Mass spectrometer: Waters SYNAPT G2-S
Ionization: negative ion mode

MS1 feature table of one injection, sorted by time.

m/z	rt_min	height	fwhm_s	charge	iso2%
146.939	0.37	2.6e2	20	-	-
145.062	0.85	6.7e2	29	-	-
145.014	0.90	9.0e2	17	-	-
247.838	0.90	7.6e2	12	-	-
403.011	0.98	1.0e3	15	-	-
168.890	0.98	8.3e2	12	-	-
253.919	0.98	8.2e2	12	-	-
271.057	0.98	7.7e2	25	-	-
151.888	0.98	7.1e2	20	-	-
152.895	0.98	6.6e2	25	-	-
203.997	0.98	5.6e2	28	-	-
152.918	0.98	2.9e2	20	-	-
568.942	1.04	1.4e3	15	-	-
213.002	1.04	1.3e3	20	-	-
199.941	1.04	1.2e3	17	-	-
467.090	1.04	9.6e2	17	-	-
130.051	1.04	6.3e2	24	-	-
370.907	1.04	6.1e2	17	-	-
206.959	1.04	4.6e2	25	-	-
195.033	1.10	1.5e3	15	-	-
173.082	1.10	1.3e3	20	-	-
160.062	1.10	1.1e3	15	-	-
270.949	1.10	8.5e2	20	-	-
364.025	1.10	7.4e2	12	-	-
293.032	1.10	7.1e2	25	-	-
180.913	1.10	6.4e2	25	-	-
418.987	1.10	5.8e2	25	-	-
162.893	1.10	2.8e2	28	-	-
341.015	1.18	9.6e2	16	-	-
159.066	1.18	9.4e2	20	-	-
157.014	1.18	8.4e2	20	-	-
187.024	1.18	8.2e2	53	-	-
623.017	1.18	6.5e2	33	-	-
151.002	1.18	3.3e2	25	-	-
257.077	1.24	1.5e3	16	-	-
418.109	1.24	1.5e3	21	-	-
174.077	1.24	1.3e3	25	-	-
285.073	1.24	1.2e3	28	-	-
215.002	1.24	1.0e3	25	-	-
245.115	1.24	7.9e2	13	-	-
127.052	1.24	7.7e2	16	-	-
218.013	1.24	5.1e2	23	-	-
323.040	1.32	1.1e3	33	-	-
183.027	1.32	1.1e3	16	-	-
254.919	1.32	4.7e2	20	-	-
107.050	1.32	4.4e2	32	-	-
481.087	1.38	1.4e3	28	-	-
311.038	1.38	1.4e3	28	-	-
172.061	1.38	1.4e3	20	-	-
267.074	1.38	1.4e3	12	-	-
152.071	1.38	1.0e3	16	-	-
525.050	1.38	9.5e2	25	-	-
392.060	1.38	5.9e2	28	-	-
186.930	1.38	5.1e2	36	-	-
215.054	1.38	5.0e2	25	-	-
519.041	1.38	4.7e2	32	-	-
210.038	1.38	4.5e2	20	-	-
184.061	1.45	1.1e3	28	-	-
130.087	1.45	7.0e2	20	-	-
210.089	1.45	4.5e2	23	-	-
283.090	1.57	5.3e2	20	-	-
219.845	1.57	3.6e2	28	-	-
302.088	1.57	3.2e2	15	-	-
305.054	1.65	1.3e3	28	-	-
406.104	1.65	1.2e3	12	-	-
174.956	1.65	8.8e2	45	-	-
155.035	1.65	6.4e2	20	-	-
112.985	1.65	3.4e2	28	-	-
525.054	1.71	1.3e3	17	-	-
203.997	1.71	1.2e3	16	-	-
213.088	1.79	1.4e3	41	-	-
141.019	1.79	9.7e2	17	-	-
445.097	1.85	1.5e3	17	-	-
129.056	1.85	1.4e3	21	-	-
375.093	1.85	1.2e3	29	-	-
246.007	1.85	1.0e3	28	-	-
416.122	1.85	8.6e2	24	-	-
227.055	1.93	1.5e3	20	-	-
171.029	1.93	1.5e3	20	-	-
417.103	1.93	1.3e3	17	-	-
358.113	1.93	9.3e2	20	-	-
366.083	1.99	1.3e3	29	-	-
387.093	1.99	1.3e3	25	-	-
389.109	1.99	1.2e3	29	-	-
419.191	2.04	1.4e3	69	-	-
219.123	2.04	1.3e3	29	-	-
176.028	2.04	1.1e3	41	-	-
148.040	2.04	1.1e3	25	-	-
271.081	2.04	1.1e3	17	-	-
201.077	2.04	9.4e2	32	-	-
319.139	2.04	8.5e2	24	-	-
114.028	2.04	7.3e2	49	-	-
253.069	2.04	4.6e2	20	-	-
429.136	2.13	1.4e3	42	-	-
341.146	2.13	1.3e3	24	-	-
418.179	2.18	9.7e2	17	-	-
103.003	2.27	9.1e2	45	-	-
391.160	2.32	1.3e3	37	-	-
267.085	2.32	1.3e3	54	-	-
433.170	2.32	9.0e2	37	-	-
